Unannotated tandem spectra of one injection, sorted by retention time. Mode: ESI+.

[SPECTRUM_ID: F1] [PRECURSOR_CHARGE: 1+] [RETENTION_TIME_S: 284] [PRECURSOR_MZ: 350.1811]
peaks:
216.040 (1.00), 202.057 (0.79), 164.052 (0.70)
99.115 (0.58), 123.061 (0.56), 143.073 (0.48)
148.130 (0.38), 324.142 (0.37), 146.985 (0.32)
229.858 (0.30), 243.021 (0.30), 208.871 (0.24)
241.998 (0.21), 133.166 (0.19), 81.001 (0.17)
102.120 (0.16), 290.005 (0.15), 144.904 (0.15)
250.204 (0.14), 158.933 (0.14), 214.166 (0.14)
260.065 (0.12), 158.095 (0.12), 262.751 (0.12)
335.832 (0.11), 85.108 (0.11), 256.080 (0.10)
293.889 (0.10), 191.097 (0.10), 321.855 (0.09)
237.021 (0.09), 143.894 (0.09), 212.171 (0.08)
54.975 (0.08), 111.966 (0.08), 113.098 (0.08)
//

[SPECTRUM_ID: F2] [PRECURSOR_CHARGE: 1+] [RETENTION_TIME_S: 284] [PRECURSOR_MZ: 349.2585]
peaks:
146.985 (1.00), 228.977 (0.74), 148.922 (0.26)
270.980 (0.21), 100.096 (0.10), 249.249 (0.07)
95.064 (0.07), 291.150 (0.06), 226.073 (0.06)
82.929 (0.05), 241.008 (0.05), 288.932 (0.04)
230.876 (0.04), 153.072 (0.04), 58.987 (0.04)
258.100 (0.04), 312.960 (0.04), 306.912 (0.04)
184.233 (0.04), 145.144 (0.04), 226.792 (0.04)
262.773 (0.04), 332.327 (0.04), 280.810 (0.04)
335.943 (0.03), 114.134 (0.03), 251.047 (0.03)
144.838 (0.03), 314.134 (0.03), 202.832 (0.03)
151.032 (0.03), 208.068 (0.03), 224.074 (0.03)
220.870 (0.03), 212.934 (0.03), 259.820 (0.03)
//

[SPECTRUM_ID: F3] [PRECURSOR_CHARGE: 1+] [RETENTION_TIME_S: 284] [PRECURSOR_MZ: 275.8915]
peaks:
222.046 (1.00), 204.088 (0.77), 98.949 (0.44)
201.985 (0.14), 100.085 (0.10), 90.964 (0.09)
54.958 (0.06), 108.992 (0.05), 166.023 (0.05)
124.102 (0.05), 84.107 (0.05), 171.955 (0.04)
156.107 (0.04), 230.278 (0.04), 209.049 (0.04)
144.830 (0.04), 258.258 (0.04), 252.774 (0.04)
134.960 (0.04), 173.898 (0.03), 197.175 (0.03)
197.917 (0.03), 122.954 (0.03), 214.054 (0.03)
84.899 (0.03), 106.090 (0.03), 249.891 (0.03)
180.926 (0.03), 70.915 (0.03), 169.021 (0.03)
260.035 (0.03), 212.780 (0.03), 104.936 (0.02)
239.890 (0.02), 57.055 (0.02), 150.000 (0.02)
//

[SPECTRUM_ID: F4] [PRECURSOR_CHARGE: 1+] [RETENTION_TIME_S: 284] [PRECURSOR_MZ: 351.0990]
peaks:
101.053 (1.00), 228.039 (0.97), 90.942 (0.50)
230.988 (0.28), 250.764 (0.19), 283.226 (0.17)
58.970 (0.14), 145.111 (0.13), 333.370 (0.13)
243.119 (0.13), 282.893 (0.11), 247.106 (0.11)
217.001 (0.11), 149.020 (0.10), 71.982 (0.09)
233.107 (0.09), 273.086 (0.09), 57.012 (0.09)
143.818 (0.09), 292.101 (0.09), 171.179 (0.08)
226.996 (0.08), 209.027 (0.08), 111.098 (0.08)
141.127 (0.08), 147.048 (0.08), 235.086 (0.07)
83.922 (0.07), 207.009 (0.07), 114.903 (0.07)
269.093 (0.07), 123.051 (0.07), 259.206 (0.06)
101.990 (0.06), 257.147 (0.06), 265.022 (0.06)
//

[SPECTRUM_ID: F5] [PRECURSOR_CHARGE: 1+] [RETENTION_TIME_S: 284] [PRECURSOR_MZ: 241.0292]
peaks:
241.033 (1.00), 223.219 (0.43), 56.967 (0.25)
54.966 (0.23), 83.052 (0.21), 69.014 (0.20)
91.058 (0.19), 96.963 (0.18), 105.019 (0.18)
70.903 (0.12), 81.111 (0.12), 135.081 (0.11)
159.018 (0.11), 123.029 (0.11), 197.034 (0.11)
163.061 (0.10), 72.985 (0.10), 111.039 (0.10)
109.147 (0.09), 85.085 (0.08), 157.025 (0.08)
125.023 (0.08), 100.078 (0.07), 172.981 (0.07)
168.849 (0.07), 199.009 (0.07), 183.959 (0.07)
121.127 (0.06), 215.119 (0.06), 144.912 (0.05)
87.976 (0.05), 87.082 (0.05), 67.045 (0.05)
186.955 (0.04), 218.048 (0.04), 181.068 (0.04)
//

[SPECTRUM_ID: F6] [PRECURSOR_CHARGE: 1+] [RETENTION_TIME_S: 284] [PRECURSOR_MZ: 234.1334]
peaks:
154.996 (1.00), 217.037 (0.98), 173.060 (0.93)
111.086 (0.66), 85.003 (0.26), 54.992 (0.24)
210.775 (0.20), 83.044 (0.17), 56.986 (0.16)
211.092 (0.15), 84.085 (0.13), 99.040 (0.09)
102.038 (0.08), 92.902 (0.08), 102.956 (0.08)
89.094 (0.07), 199.203 (0.06), 147.096 (0.06)
71.096 (0.05), 117.000 (0.05), 198.013 (0.05)
128.936 (0.05), 55.901 (0.04), 192.845 (0.04)
198.897 (0.04), 175.847 (0.04), 121.997 (0.04)
204.237 (0.04), 190.812 (0.04), 215.975 (0.04)
213.813 (0.03), 100.969 (0.03), 202.036 (0.03)
139.085 (0.03), 187.986 (0.03), 81.045 (0.03)
//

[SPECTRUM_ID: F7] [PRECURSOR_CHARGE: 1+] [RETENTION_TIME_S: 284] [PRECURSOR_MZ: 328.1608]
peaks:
239.049 (1.00), 221.076 (0.72), 225.006 (0.31)
98.961 (0.17), 90.994 (0.09), 202.068 (0.08)
56.955 (0.08), 81.067 (0.07), 72.983 (0.07)
186.877 (0.05), 142.898 (0.04), 123.022 (0.04)
227.102 (0.04), 216.087 (0.04), 71.004 (0.04)
228.252 (0.03), 245.807 (0.03), 252.044 (0.03)
145.061 (0.03), 154.060 (0.03), 102.008 (0.03)
229.860 (0.03), 166.989 (0.02), 153.011 (0.02)
164.176 (0.02), 83.026 (0.02), 159.106 (0.02)
310.249 (0.02)
//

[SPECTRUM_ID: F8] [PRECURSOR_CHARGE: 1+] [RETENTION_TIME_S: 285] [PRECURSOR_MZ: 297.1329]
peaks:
226.993 (1.00), 225.053 (0.33), 91.003 (0.22)
73.013 (0.21), 54.921 (0.18), 229.093 (0.15)
283.054 (0.14), 225.912 (0.12), 56.935 (0.12)
226.217 (0.09), 81.020 (0.09), 93.045 (0.08)
92.055 (0.06), 83.044 (0.05), 74.987 (0.05)
84.977 (0.05), 281.190 (0.04), 97.129 (0.04)
71.069 (0.04), 280.871 (0.04), 227.950 (0.03)
68.975 (0.03), 279.197 (0.03), 78.998 (0.02)
139.074 (0.02), 111.097 (0.02), 266.992 (0.02)
//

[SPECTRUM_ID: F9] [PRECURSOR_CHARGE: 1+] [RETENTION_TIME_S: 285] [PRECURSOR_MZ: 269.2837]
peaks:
99.021 (1.00), 54.940 (0.31), 56.951 (0.06)
81.014 (0.05), 69.031 (0.03), 97.061 (0.03)
109.087 (0.02), 71.018 (0.02)
//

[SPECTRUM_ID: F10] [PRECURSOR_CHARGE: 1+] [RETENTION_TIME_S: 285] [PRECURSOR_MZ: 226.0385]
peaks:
54.929 (1.00), 105.019 (0.39), 81.076 (0.38)
79.024 (0.14), 147.023 (0.08), 196.991 (0.06)
68.954 (0.04), 209.030 (0.04), 56.975 (0.03)
123.053 (0.03), 99.054 (0.03), 211.054 (0.03)
137.162 (0.03), 94.926 (0.02), 93.009 (0.02)
107.080 (0.02), 207.163 (0.02), 97.066 (0.02)
//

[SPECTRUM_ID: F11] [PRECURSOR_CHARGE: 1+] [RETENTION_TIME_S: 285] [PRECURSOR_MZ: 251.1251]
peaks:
58.920 (1.00), 149.029 (0.30), 99.006 (0.25)
233.007 (0.17), 56.953 (0.15), 95.020 (0.13)
119.959 (0.12), 153.043 (0.08), 195.038 (0.04)
163.100 (0.04), 191.012 (0.04), 223.097 (0.03)
135.066 (0.03), 96.984 (0.03), 121.129 (0.03)
228.136 (0.03), 93.088 (0.03), 123.165 (0.03)
77.107 (0.03), 178.897 (0.03), 174.866 (0.02)
107.037 (0.02), 102.110 (0.02), 133.038 (0.02)
117.146 (0.02), 139.051 (0.02), 80.983 (0.02)
169.002 (0.02), 152.080 (0.02), 215.225 (0.02)
209.064 (0.02), 105.035 (0.02), 193.011 (0.02)
//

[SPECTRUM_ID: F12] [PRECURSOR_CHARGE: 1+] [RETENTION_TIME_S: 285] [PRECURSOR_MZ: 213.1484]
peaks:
69.030 (1.00), 99.024 (0.80), 55.044 (0.72)
56.976 (0.53), 82.971 (0.37), 84.987 (0.36)
141.064 (0.29), 157.014 (0.27), 95.021 (0.26)
111.019 (0.25), 126.060 (0.25), 67.047 (0.23)
171.075 (0.23), 109.012 (0.22), 107.092 (0.21)
97.063 (0.21), 71.040 (0.17), 152.910 (0.16)
125.032 (0.15), 149.198 (0.12), 143.038 (0.11)
121.088 (0.11), 131.145 (0.11), 139.011 (0.11)
123.071 (0.10), 203.106 (0.10), 136.990 (0.09)
166.063 (0.09), 195.006 (0.08), 129.048 (0.08)
184.959 (0.08), 71.956 (0.07), 88.111 (0.07)
144.953 (0.07), 169.980 (0.07), 158.916 (0.06)
//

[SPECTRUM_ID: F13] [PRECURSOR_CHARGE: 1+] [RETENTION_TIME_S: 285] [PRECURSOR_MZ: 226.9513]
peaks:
54.973 (1.00), 55.951 (0.50), 200.083 (0.47)
84.111 (0.41), 84.899 (0.35), 83.026 (0.32)
88.047 (0.31), 72.998 (0.29), 90.979 (0.19)
59.931 (0.19), 210.063 (0.19), 108.057 (0.16)
145.120 (0.16), 128.027 (0.15), 218.124 (0.14)
99.017 (0.10), 211.226 (0.10), 56.966 (0.09)
170.992 (0.09), 68.965 (0.09), 81.055 (0.08)
91.938 (0.07), 109.027 (0.07), 172.202 (0.06)
164.971 (0.06), 120.107 (0.06), 168.111 (0.06)
113.914 (0.06), 73.951 (0.05), 85.863 (0.05)
123.056 (0.05), 210.882 (0.05), 82.115 (0.05)
93.022 (0.05), 126.017 (0.04), 104.886 (0.04)
//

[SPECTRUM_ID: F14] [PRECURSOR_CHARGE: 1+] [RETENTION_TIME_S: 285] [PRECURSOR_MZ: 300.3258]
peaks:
123.098 (1.00), 102.113 (0.78), 216.083 (0.78)
202.166 (0.73), 86.113 (0.68), 143.064 (0.63)
193.138 (0.50), 158.958 (0.33), 250.054 (0.32)
81.052 (0.32), 115.050 (0.25), 84.106 (0.22)
85.069 (0.17), 98.994 (0.14), 61.995 (0.14)
165.086 (0.12), 57.970 (0.12), 245.012 (0.11)
83.113 (0.10), 67.016 (0.10), 282.270 (0.09)
184.183 (0.09), 140.021 (0.09), 145.020 (0.09)
281.892 (0.09), 227.062 (0.08), 94.938 (0.06)
71.036 (0.06), 284.083 (0.06), 242.104 (0.06)
163.979 (0.06), 176.002 (0.06), 90.938 (0.05)
141.943 (0.05), 112.002 (0.05), 128.053 (0.05)
//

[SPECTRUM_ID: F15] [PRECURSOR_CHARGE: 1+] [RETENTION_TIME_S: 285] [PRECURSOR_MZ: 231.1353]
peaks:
203.019 (1.00), 84.908 (0.80), 156.974 (0.68)
212.874 (0.65), 133.155 (0.57), 97.004 (0.54)
57.013 (0.49), 135.091 (0.44), 158.936 (0.44)
146.893 (0.44), 55.026 (0.43), 165.042 (0.42)
99.965 (0.37), 175.176 (0.34), 81.031 (0.33)
64.973 (0.30), 120.996 (0.29), 109.088 (0.29)
166.842 (0.28), 123.106 (0.27), 44.944 (0.26)
88.941 (0.24), 95.106 (0.23), 144.106 (0.23)
104.926 (0.22), 113.952 (0.22), 186.899 (0.20)
143.097 (0.20), 161.094 (0.19), 130.025 (0.19)
201.939 (0.18), 118.860 (0.18), 157.823 (0.18)
55.965 (0.16), 131.045 (0.16), 188.992 (0.16)
//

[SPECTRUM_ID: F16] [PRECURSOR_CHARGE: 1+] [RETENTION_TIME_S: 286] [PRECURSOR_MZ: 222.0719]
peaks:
203.979 (1.00), 90.994 (0.23), 72.974 (0.19)
92.014 (0.13), 73.989 (0.10), 166.050 (0.05)
202.007 (0.04), 100.080 (0.04), 174.038 (0.03)
//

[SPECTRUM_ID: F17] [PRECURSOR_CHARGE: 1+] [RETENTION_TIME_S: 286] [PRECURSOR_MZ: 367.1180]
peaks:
243.906 (1.00), 225.971 (0.50), 84.919 (0.17)
299.106 (0.04), 262.021 (0.04), 58.990 (0.03)
90.920 (0.03), 230.816 (0.02), 102.934 (0.02)
56.926 (0.02)
//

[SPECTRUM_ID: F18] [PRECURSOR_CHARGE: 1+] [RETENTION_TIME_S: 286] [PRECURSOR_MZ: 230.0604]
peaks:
202.119 (1.00), 88.924 (0.89), 211.976 (0.62)
184.025 (0.50), 100.074 (0.49), 101.059 (0.45)
203.961 (0.33), 86.004 (0.30), 185.998 (0.30)
106.967 (0.21), 68.905 (0.21), 173.894 (0.20)
108.022 (0.18), 56.989 (0.18), 176.000 (0.18)
55.013 (0.18), 187.122 (0.16), 115.031 (0.16)
97.037 (0.16), 98.059 (0.15), 70.001 (0.15)
220.095 (0.15), 137.027 (0.14), 130.142 (0.14)
148.162 (0.14), 108.995 (0.13), 83.031 (0.13)
121.003 (0.13), 113.844 (0.12), 57.895 (0.11)
177.021 (0.11), 84.952 (0.11), 88.035 (0.10)
134.881 (0.10), 89.975 (0.10), 228.067 (0.10)
//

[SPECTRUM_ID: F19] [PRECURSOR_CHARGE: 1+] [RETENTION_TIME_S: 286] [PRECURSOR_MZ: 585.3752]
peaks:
284.185 (1.00), 102.037 (0.77), 184.224 (0.76)
385.331 (0.45), 467.226 (0.38), 202.085 (0.35)
485.279 (0.30), 123.007 (0.15), 302.211 (0.13)
165.983 (0.12), 245.943 (0.11), 402.362 (0.09)
328.184 (0.09), 424.390 (0.08), 183.870 (0.07)
415.230 (0.06), 126.006 (0.06), 145.022 (0.06)
245.261 (0.05), 85.999 (0.05), 311.350 (0.04)
513.121 (0.04), 445.102 (0.04), 340.980 (0.04)
93.076 (0.04), 223.217 (0.04), 473.213 (0.03)
403.135 (0.03), 454.249 (0.03), 87.966 (0.03)
384.794 (0.03), 345.382 (0.03), 298.280 (0.03)
449.253 (0.03), 140.172 (0.03), 446.257 (0.03)
//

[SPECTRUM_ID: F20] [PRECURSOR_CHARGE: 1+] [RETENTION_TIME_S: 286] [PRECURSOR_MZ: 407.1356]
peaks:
102.096 (1.00), 123.133 (0.43), 145.978 (0.37)
356.788 (0.33), 334.790 (0.26), 142.955 (0.20)
270.801 (0.18), 347.141 (0.18), 339.158 (0.17)
203.071 (0.15), 271.238 (0.14), 361.044 (0.14)
85.078 (0.13), 357.304 (0.12), 301.047 (0.12)
202.141 (0.11), 103.079 (0.11), 307.304 (0.11)
377.128 (0.10), 292.773 (0.10), 311.037 (0.10)
287.233 (0.10), 284.088 (0.09), 61.919 (0.09)
269.130 (0.09), 226.982 (0.09), 312.970 (0.08)
360.710 (0.08), 90.986 (0.08), 322.813 (0.08)
303.775 (0.07), 98.970 (0.07), 80.926 (0.07)
319.363 (0.07), 333.118 (0.07), 135.052 (0.07)
//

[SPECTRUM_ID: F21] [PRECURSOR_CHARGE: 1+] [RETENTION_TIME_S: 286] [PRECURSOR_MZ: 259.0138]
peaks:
159.036 (1.00), 215.094 (0.70), 213.023 (0.64)
111.104 (0.52), 101.086 (0.42), 54.897 (0.40)
175.055 (0.37), 128.973 (0.36), 185.039 (0.35)
166.837 (0.35), 161.142 (0.32), 85.985 (0.30)
201.200 (0.30), 214.753 (0.29), 58.020 (0.29)
98.974 (0.27), 81.107 (0.25), 189.105 (0.25)
57.006 (0.22), 183.076 (0.22), 170.957 (0.20)
236.001 (0.20), 231.220 (0.19), 240.828 (0.19)
83.040 (0.19), 191.224 (0.18), 230.878 (0.18)
147.188 (0.17), 202.957 (0.17), 186.967 (0.17)
156.871 (0.16), 241.270 (0.16), 176.968 (0.15)
123.914 (0.14), 58.919 (0.13), 199.071 (0.13)
//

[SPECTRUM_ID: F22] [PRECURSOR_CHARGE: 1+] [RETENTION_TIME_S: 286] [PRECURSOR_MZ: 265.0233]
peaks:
102.038 (1.00), 123.125 (0.56), 145.047 (0.49)
224.017 (0.48), 81.033 (0.38), 202.078 (0.35)
84.041 (0.32), 177.100 (0.30), 158.919 (0.29)
146.119 (0.28), 57.038 (0.28), 98.936 (0.26)
58.991 (0.22), 116.900 (0.21), 134.934 (0.18)
209.105 (0.18), 95.011 (0.17), 148.926 (0.17)
84.973 (0.16), 165.056 (0.14), 246.244 (0.13)
246.880 (0.13), 221.864 (0.13), 163.004 (0.12)
100.035 (0.12), 222.904 (0.12), 73.023 (0.12)
205.201 (0.12), 120.911 (0.12), 67.067 (0.11)
61.956 (0.11), 191.042 (0.11), 143.055 (0.11)
69.057 (0.11), 193.044 (0.10), 97.126 (0.10)
//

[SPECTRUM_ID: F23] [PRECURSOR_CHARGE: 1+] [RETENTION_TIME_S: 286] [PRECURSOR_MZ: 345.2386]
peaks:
222.104 (1.00), 204.031 (0.33), 102.062 (0.07)
//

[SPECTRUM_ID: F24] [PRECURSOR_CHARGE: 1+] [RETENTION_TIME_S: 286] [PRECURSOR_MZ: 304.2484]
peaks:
111.081 (1.00), 69.088 (0.54), 99.034 (0.28)
215.205 (0.26), 113.051 (0.19), 287.071 (0.13)
143.177 (0.10), 80.997 (0.09), 73.041 (0.08)
116.974 (0.07), 181.085 (0.07), 103.031 (0.06)
141.956 (0.06), 249.926 (0.06), 171.937 (0.05)
149.166 (0.04), 286.202 (0.04), 83.045 (0.04)
152.965 (0.04), 217.036 (0.03), 275.957 (0.03)
85.009 (0.03), 123.081 (0.03), 227.924 (0.03)
44.926 (0.03), 274.118 (0.03), 183.104 (0.03)
175.991 (0.03), 71.054 (0.03), 162.098 (0.03)
233.189 (0.03), 124.966 (0.03), 198.861 (0.03)
285.785 (0.02), 102.059 (0.02), 88.024 (0.02)
//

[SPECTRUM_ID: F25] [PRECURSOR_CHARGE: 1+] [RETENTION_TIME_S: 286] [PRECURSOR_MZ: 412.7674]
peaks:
202.097 (1.00), 80.993 (0.33), 84.033 (0.31)
122.951 (0.29), 57.952 (0.26), 362.847 (0.24)
284.274 (0.21), 90.929 (0.19), 397.705 (0.18)
202.910 (0.16), 271.951 (0.15), 249.165 (0.14)
298.881 (0.13), 212.190 (0.12), 372.988 (0.12)
288.865 (0.11), 97.035 (0.11), 242.907 (0.11)
294.800 (0.11), 357.042 (0.11), 349.028 (0.09)
312.970 (0.09), 264.958 (0.09), 345.010 (0.09)
276.883 (0.08), 162.212 (0.08), 151.141 (0.08)
341.410 (0.07), 102.131 (0.07), 109.947 (0.07)
254.791 (0.07), 228.850 (0.07), 273.065 (0.06)
326.901 (0.06), 229.207 (0.06), 195.013 (0.06)
//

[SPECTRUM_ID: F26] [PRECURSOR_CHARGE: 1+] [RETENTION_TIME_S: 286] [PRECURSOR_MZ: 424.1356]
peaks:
98.965 (1.00), 282.973 (0.17), 102.065 (0.12)
184.157 (0.10), 300.946 (0.08), 324.151 (0.07)
368.018 (0.06), 328.102 (0.06), 407.254 (0.06)
80.977 (0.06), 312.049 (0.05), 239.176 (0.05)
377.799 (0.05), 58.975 (0.05), 175.105 (0.04)
227.106 (0.04), 287.714 (0.04), 303.941 (0.04)
405.867 (0.04), 355.719 (0.03), 56.918 (0.03)
406.187 (0.03), 112.026 (0.03), 123.160 (0.03)
196.014 (0.03), 183.785 (0.03), 299.871 (0.03)
351.794 (0.02), 353.936 (0.02), 177.194 (0.02)
185.136 (0.02), 311.152 (0.02), 293.143 (0.02)
256.887 (0.02), 226.076 (0.02)
//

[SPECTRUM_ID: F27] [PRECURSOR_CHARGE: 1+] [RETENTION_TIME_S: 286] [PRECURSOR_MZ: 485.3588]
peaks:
185.142 (1.00), 183.923 (0.51), 386.274 (0.45)
184.836 (0.36), 387.341 (0.36), 263.037 (0.33)
419.191 (0.33), 303.169 (0.28), 384.948 (0.28)
397.978 (0.24), 91.081 (0.23), 217.048 (0.22)
413.066 (0.22), 382.741 (0.21), 469.091 (0.20)
304.026 (0.20), 366.938 (0.20), 316.937 (0.19)
369.031 (0.17), 186.101 (0.17), 315.002 (0.15)
233.066 (0.14), 121.149 (0.13), 426.462 (0.13)
434.387 (0.12), 146.967 (0.12), 177.027 (0.11)
320.809 (0.11), 305.868 (0.10), 330.220 (0.10)
178.851 (0.09), 302.729 (0.08), 440.691 (0.08)
309.071 (0.08), 441.263 (0.08), 408.010 (0.08)
//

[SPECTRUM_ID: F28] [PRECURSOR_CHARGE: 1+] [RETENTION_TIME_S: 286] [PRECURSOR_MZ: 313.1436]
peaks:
102.123 (1.00), 91.082 (0.53), 123.158 (0.51)
139.103 (0.43), 149.007 (0.30), 202.125 (0.30)
203.132 (0.29), 92.025 (0.25), 121.157 (0.25)
225.995 (0.24), 246.107 (0.21), 56.936 (0.21)
193.188 (0.19), 185.058 (0.17), 70.988 (0.17)
225.065 (0.14), 145.051 (0.14), 93.113 (0.14)
265.081 (0.13), 61.981 (0.12), 226.993 (0.12)
110.965 (0.10), 149.994 (0.10), 99.021 (0.10)
184.093 (0.10), 189.075 (0.08), 150.997 (0.08)
245.047 (0.07), 84.067 (0.07), 96.961 (0.07)
302.345 (0.07), 85.081 (0.06), 215.111 (0.06)
101.050 (0.06), 67.012 (0.05), 73.004 (0.05)
//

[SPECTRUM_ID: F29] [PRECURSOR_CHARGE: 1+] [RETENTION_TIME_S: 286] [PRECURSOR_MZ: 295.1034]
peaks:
228.025 (1.00), 227.060 (0.74), 226.027 (0.51)
91.060 (0.49), 164.074 (0.37), 283.935 (0.29)
93.115 (0.26), 87.040 (0.24), 73.045 (0.23)
81.100 (0.21), 74.945 (0.16), 281.926 (0.16)
103.029 (0.16), 110.906 (0.15), 230.109 (0.13)
57.029 (0.13), 238.887 (0.12), 100.081 (0.12)
142.057 (0.12), 215.783 (0.11), 83.051 (0.10)
158.035 (0.10), 97.084 (0.10), 69.044 (0.10)
280.244 (0.09), 279.940 (0.09), 85.030 (0.09)
241.287 (0.09), 73.945 (0.09), 88.996 (0.09)
84.014 (0.08), 286.092 (0.08), 109.124 (0.08)
71.027 (0.07), 123.118 (0.07), 210.154 (0.07)
//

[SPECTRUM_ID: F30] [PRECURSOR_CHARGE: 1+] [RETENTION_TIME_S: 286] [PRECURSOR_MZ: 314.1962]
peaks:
91.123 (1.00), 225.087 (0.64), 92.069 (0.55)
149.025 (0.44), 81.098 (0.31), 149.954 (0.31)
99.051 (0.09), 226.057 (0.07), 79.041 (0.03)
153.045 (0.03), 72.943 (0.02), 222.111 (0.02)
//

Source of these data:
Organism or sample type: Homo sapiens
Acquired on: Orbitrap Eclipse
Preparation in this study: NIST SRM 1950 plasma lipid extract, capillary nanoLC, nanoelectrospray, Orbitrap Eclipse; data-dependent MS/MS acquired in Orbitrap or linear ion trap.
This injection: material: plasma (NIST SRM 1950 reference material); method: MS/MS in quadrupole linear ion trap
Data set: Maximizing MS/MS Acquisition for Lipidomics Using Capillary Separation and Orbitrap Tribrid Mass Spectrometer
